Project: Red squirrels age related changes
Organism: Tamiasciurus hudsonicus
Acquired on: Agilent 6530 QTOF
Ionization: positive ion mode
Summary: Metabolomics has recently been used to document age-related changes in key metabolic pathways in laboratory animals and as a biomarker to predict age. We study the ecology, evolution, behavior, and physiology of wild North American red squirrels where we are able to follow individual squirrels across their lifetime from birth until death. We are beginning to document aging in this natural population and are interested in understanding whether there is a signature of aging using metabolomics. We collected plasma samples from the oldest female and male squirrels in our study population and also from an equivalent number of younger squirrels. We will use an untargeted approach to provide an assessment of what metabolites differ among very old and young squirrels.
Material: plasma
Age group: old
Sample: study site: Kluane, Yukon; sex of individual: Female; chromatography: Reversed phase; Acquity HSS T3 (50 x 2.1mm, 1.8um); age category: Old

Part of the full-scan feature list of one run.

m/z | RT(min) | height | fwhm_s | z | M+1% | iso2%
410.290 | 18.28 | 3.0e3 | 4 | - | - | -
155.142 | 18.30 | 3.9e3 | 5 | - | - | -
237.150 | 18.31 | 5.7e3 | 4 | - | - | -
140.990 | 18.31 | 2.8e3 | 3 | - | - | -
97.969 | 18.32 | 6.4e3 | 311 | - | - | -
149.060 | 18.32 | 6.7e3 | 4 | - | - | -
289.142 | 18.32 | 5.3e3 | 4 | - | - | -
315.125 | 18.32 | 2.9e3 | 5 | 1 | 30 | -
199.170 | 18.33 | 4.9e3 | 5 | - | - | -
235.137 | 18.33 | 3.4e3 | 5 | 1 | 24 | -
281.176 | 18.33 | 3.2e3 | 8 | 1 | 18 | -
249.151 | 18.33 | 2.8e3 | 12 | - | - | -
111.117 | 18.34 | 5.4e3 | 5 | 1 | 10 | -
207.137 | 18.37 | 3.8e3 | 6 | - | - | -
519.331 | 18.37 | 3.3e3 | 5 | 1 | 40 | -
497.348 | 18.37 | 3.2e3 | 5 | 1 | 45 | -
186.985 | 18.38 | 3.2e3 | 92 | - | - | -
195.104 | 18.40 | 3.4e3 | 6 | - | - | -
183.138 | 18.44 | 7.9e3 | 5 | 1 | 11 | -
215.143 | 18.45 | 3.5e3 | 2 | - | - | -
140.994 | 18.45 | 2.8e3 | 5 | - | - | -
309.204 | 18.46 | 6.5e3 | 6 | - | - | -
251.170 | 18.47 | 3.6e3 | 7 | - | - | -
373.191 | 18.48 | 5.2e3 | 3 | 1 | 29 | -
550.315 | 18.51 | 1.0e4 | 5 | 1 | 33 | 12
351.217 | 18.52 | 6.2e3 | 6 | - | - | -
554.249 | 18.53 | 1.6e4 | 8 | 1 | 32 | 12
277.144 | 18.53 | 1.3e4 | 3 | 1 | 20 | -
273.112 | 18.53 | 4.6e3 | 4 | - | - | -
469.188 | 18.53 | 4.5e3 | 4 | 1 | 38 | -
517.291 | 18.53 | 3.3e3 | 4 | 1 | 35 | -
361.201 | 18.54 | 1.3e4 | 5 | 1 | 25 | -
462.268 | 18.54 | 1.1e4 | 8 | 1 | 34 | 14
570.219 | 18.54 | 6.6e3 | 9 | - | - | -
533.326 | 18.54 | 5.9e3 | 8 | 1 | 32 | -
251.162 | 18.54 | 5.9e3 | 5 | 1 | 19 | -
357.203 | 18.54 | 4.5e3 | 8 | 1 | 26 | -
569.214 | 18.54 | 4.2e3 | 10 | - | - | -
339.217 | 18.54 | 3.7e3 | 5 | - | - | -
560.264 | 18.55 | 7.0e3 | 9 | 1 | 35 | 17
285.104 | 18.55 | 6.3e3 | 4 | 1 | 21 | -
285.106 | 18.56 | 6.2e3 | 6 | 1 | 21 | -
238.113 | 18.56 | 5.1e3 | 5 | - | - | -
371.221 | 18.56 | 4.8e3 | 5 | - | - | -
441.283 | 18.56 | 3.2e3 | 6 | 1 | 31 | -
254.085 | 18.57 | 4.5e3 | 5 | - | - | -
331.225 | 18.57 | 3.7e3 | 6 | 1 | 35 | -
227.165 | 18.57 | 3.0e3 | 5 | - | - | -
295.119 | 18.58 | 4.2e3 | 5 | - | - | -
375.216 | 18.58 | 4.1e3 | 6 | 1 | 28 | -
335.220 | 18.58 | 3.0e3 | 19 | 1 | 31 | -
404.302 | 18.58 | 3.9e3 | 6 | - | - | -
851.399 | 18.59 | 9.9e3 | 4 | 1 | 56 | -
446.255 | 18.59 | 7.9e3 | 5 | - | - | -
460.270 | 18.59 | 7.5e3 | 6 | 1 | 35 | -
227.085 | 18.59 | 5.2e3 | 5 | 2 | 24 | -
716.420 | 18.59 | 5.0e3 | 4 | 1 | 51 | 19
459.202 | 18.60 | 3.6e3 | 6 | - | - | -
119.086 | 18.60 | 3.1e3 | 5 | - | - | -
337.203 | 18.61 | 5.1e3 | 3 | 1 | 21 | -
453.172 | 18.61 | 4.2e3 | 6 | 1 | 31 | -
387.216 | 18.61 | 3.3e3 | 6 | 1 | 23 | -
389.231 | 18.63 | 4.9e3 | 5 | 1 | 29 | -
323.186 | 18.63 | 3.7e3 | 8 | - | - | -
365.230 | 18.63 | 3.4e3 | 30 | 1 | 32 | -
251.164 | 18.67 | 4.8e3 | 12 | - | - | -
456.333 | 18.68 | 3.3e3 | 5 | 1 | 37 | -
199.169 | 18.68 | 5.0e3 | 5 | 1 | 17 | -
239.163 | 18.68 | 4.7e3 | 7 | - | - | -
181.158 | 18.69 | 3.1e3 | 5 | - | - | -
140.989 | 18.70 | 2.9e3 | 5 | - | - | -
552.259 | 18.72 | 6.1e3 | 5 | 1 | 33 | -
530.277 | 18.72 | 2.8e3 | 5 | - | - | -
295.199 | 18.75 | 3.2e3 | 4 | - | - | -
186.986 | 18.76 | 3.2e3 | 5 | 1 | 15 | -
155.143 | 18.78 | 8.0e3 | 5 | 1 | 15 | -
215.164 | 18.78 | 5.8e3 | 5 | 1 | 17 | -
277.179 | 18.78 | 5.1e3 | 7 | - | - | -
221.155 | 18.79 | 2.9e3 | 8 | - | - | -
323.186 | 18.81 | 6.3e3 | 8 | 1 | 20 | -
157.048 | 18.82 | 4.6e3 | 9 | - | - | -
186.984 | 18.82 | 3.1e3 | 21 | - | - | -
291.163 | 18.83 | 3.0e3 | 8 | - | - | -
293.207 | 18.83 | 3.0e3 | 8 | - | - | -
296.220 | 18.83 | 2.8e3 | 6 | - | - | -
311.221 | 18.85 | 3.8e3 | 11 | - | - | -
407.240 | 18.86 | 5.0e3 | 6 | 1 | 28 | -
576.330 | 18.86 | 3.0e3 | 5 | - | - | -
367.246 | 18.87 | 1.3e4 | 12 | 1 | 23 | -
389.230 | 18.88 | 8.1e3 | 6 | 1 | 26 | 10
333.205 | 18.88 | 4.5e3 | 10 | 1 | 28 | -
96.962 | 18.88 | 3.7e3 | 444 | - | - | -
221.166 | 18.89 | 3.5e3 | 3 | - | - | -
220.168 | 18.91 | 1.5e4 | 5 | - | - | -
358.296 | 18.91 | 9.2e3 | 5 | 1 | 26 | -
158.998 | 18.93 | 1.2e4 | 469 | - | - | -
243.137 | 18.93 | 3.9e3 | 6 | - | - | -
295.225 | 18.93 | 3.4e3 | 5 | - | - | -
470.291 | 18.94 | 8.3e3 | 5 | 1 | 31 | -
323.218 | 19.00 | 6.0e3 | 5 | 1 | 24 | -
580.370 | 19.01 | 1.3e4 | 6 | 1 | 36 | 9
244.227 | 19.02 | 1.8e4 | 5 | 1 | 17 | -
121.100 | 19.02 | 1.0e4 | 6 | - | - | -
246.175 | 19.02 | 8.9e3 | 4 | 2 | 36 | -
151.148 | 19.02 | 7.6e3 | 5 | - | - | -
208.205 | 19.02 | 3.1e3 | 6 | - | - | -
311.155 | 19.03 | 1.5e4 | 5 | 1 | 17 | -
144.586 | 19.03 | 1.3e4 | 6 | - | - | -
95.086 | 19.03 | 9.2e3 | 5 | 1 | 8 | -
149.132 | 19.03 | 7.5e3 | 6 | 1 | 12 | -
153.591 | 19.03 | 6.8e3 | 5 | - | - | -
109.101 | 19.03 | 6.5e3 | 6 | 1 | 15 | -
83.086 | 19.03 | 6.5e3 | 5 | - | - | -
107.086 | 19.03 | 4.6e3 | 5 | - | - | -
312.155 | 19.03 | 2.8e3 | 6 | - | - | -
174.104 | 19.04 | 3.3e3 | 6 | - | - | -
226.217 | 19.04 | 2.8e3 | 4 | - | - | -
335.220 | 19.06 | 9.0e3 | 6 | - | - | -
486.286 | 19.06 | 6.7e3 | 5 | 1 | 36 | 10
519.330 | 19.08 | 1.1e4 | 5 | 1 | 33 | 11
479.337 | 19.08 | 1.0e4 | 5 | 1 | 35 | -
319.195 | 19.08 | 5.5e3 | 4 | 1 | 24 | -
461.326 | 19.08 | 3.5e3 | 5 | 1 | 36 | -
237.151 | 19.09 | 5.5e3 | 4 | - | - | -
277.145 | 19.10 | 7.4e3 | 4 | 1 | 19 | -
265.177 | 19.11 | 5.5e3 | 9 | - | - | -
915.383 | 19.11 | 5.2e3 | 4 | 1 | 48 | 21
328.231 | 19.13 | 5.0e3 | 5 | 1 | 36 | -
365.233 | 19.13 | 3.6e3 | 8 | - | - | -
167.143 | 19.13 | 1.0e4 | 5 | 1 | 16 | -
142.965 | 19.13 | 4.6e3 | 6 | - | - | -
389.231 | 19.15 | 5.5e3 | 7 | - | - | -
871.357 | 19.15 | 2.8e3 | 4 | 1 | 37 | -
97.970 | 19.17 | 5.6e3 | 12 | - | - | -
370.296 | 19.18 | 1.1e4 | 5 | 1 | 24 | -
387.216 | 19.18 | 3.4e3 | 8 | 1 | 31 | -
394.294 | 19.18 | 2.8e3 | 5 | - | - | -
713.300 | 19.21 | 8.4e3 | 4 | 1 | 39 | 11
343.296 | 19.22 | 6.5e3 | 5 | 1 | 22 | -
140.994 | 19.26 | 3.1e3 | 6 | - | - | -
353.230 | 19.27 | 4.8e3 | 5 | 1 | 23 | -
295.217 | 19.27 | 3.8e3 | 7 | - | - | -
244.228 | 19.28 | 1.8e4 | 5 | 1 | 17 | -
311.155 | 19.28 | 1.6e4 | 5 | 1 | 19 | -
167.143 | 19.28 | 1.1e4 | 5 | 1 | 14 | -
121.100 | 19.28 | 1.0e4 | 6 | 1 | 16 | -
95.086 | 19.28 | 9.0e3 | 5 | 1 | 10 | -
246.175 | 19.28 | 8.7e3 | 4 | 2 | 30 | -
149.133 | 19.28 | 6.9e3 | 5 | 1 | 18 | -
174.105 | 19.28 | 3.3e3 | 6 | - | - | -
208.206 | 19.28 | 3.1e3 | 6 | - | - | -
226.217 | 19.28 | 2.9e3 | 6 | - | - | -
144.587 | 19.29 | 1.3e4 | 5 | - | - | -
151.148 | 19.29 | 7.4e3 | 5 | 1 | 17 | -
153.592 | 19.29 | 6.9e3 | 5 | 2 | 21 | -
109.101 | 19.29 | 6.0e3 | 5 | 1 | 13 | -
83.086 | 19.29 | 5.9e3 | 5 | - | - | -
107.085 | 19.29 | 4.4e3 | 5 | - | - | -
576.329 | 19.29 | 2.9e3 | 7 | 1 | 43 | -
395.207 | 19.30 | 5.2e3 | 5 | - | - | -
534.319 | 19.30 | 4.7e3 | 7 | - | - | -
407.242 | 19.36 | 1.5e4 | 5 | 1 | 23 | -
233.190 | 19.36 | 5.9e3 | 5 | 1 | 18 | -
281.175 | 19.36 | 4.9e3 | 5 | 1 | 18 | -
139.966 | 19.37 | 3.3e3 | 309 | - | - | -
335.228 | 19.37 | 3.3e3 | 5 | - | - | -
294.207 | 19.37 | 3.0e3 | 5 | - | - | -
140.989 | 19.37 | 2.9e3 | 17 | - | - | -
299.163 | 19.38 | 1.0e4 | 4 | 1 | 21 | -
123.004 | 19.38 | 3.0e3 | 303 | - | - | -
325.235 | 19.41 | 5.8e3 | 5 | - | - | -
361.201 | 19.42 | 3.2e3 | 6 | - | - | -
389.231 | 19.43 | 5.6e3 | 11 | 1 | 30 | -
461.217 | 19.43 | 3.3e3 | 5 | 1 | 34 | -
168.983 | 19.44 | 3.1e3 | 417 | 1 | 22 | -
437.200 | 19.45 | 2.9e3 | 5 | 1 | 38 | -
387.215 | 19.46 | 3.9e3 | 7 | 1 | 23 | -
273.183 | 19.48 | 3.1e3 | 5 | 1 | 23 | -
407.241 | 19.48 | 1.6e4 | 5 | 1 | 23 | -
367.248 | 19.48 | 5.6e3 | 5 | - | - | -
258.243 | 19.48 | 4.7e3 | 5 | 1 | 28 | -
271.136 | 19.48 | 2.8e3 | 5 | - | - | -
158.010 | 19.50 | 2.9e3 | 132 | - | - | -
277.182 | 19.51 | 2.9e3 | 7 | - | - | -
309.207 | 19.52 | 1.3e4 | 5 | 1 | 24 | -
409.257 | 19.52 | 1.1e4 | 6 | 1 | 24 | -
285.150 | 19.52 | 5.3e3 | 5 | - | - | -
263.166 | 19.52 | 2.9e3 | 5 | - | - | -
235.167 | 19.53 | 4.2e3 | 6 | 1 | 16 | -
140.991 | 19.54 | 3.4e3 | 7 | - | - | -
97.969 | 19.58 | 6.0e3 | 142 | - | - | -
512.336 | 19.58 | 3.8e3 | 5 | - | - | -
110.009 | 19.60 | 4.8e3 | 485 | - | - | -
321.206 | 19.61 | 4.8e3 | 4 | - | - | -
142.968 | 19.61 | 4.6e3 | 68 | - | - | -
295.219 | 19.61 | 2.8e3 | 7 | - | - | -
303.159 | 19.63 | 7.0e3 | 4 | - | - | -
536.334 | 19.66 | 6.5e3 | 6 | 1 | 32 | 9
286.637 | 19.67 | 5.2e3 | 5 | - | - | -
371.208 | 19.67 | 4.0e3 | 6 | 1 | 23 | -
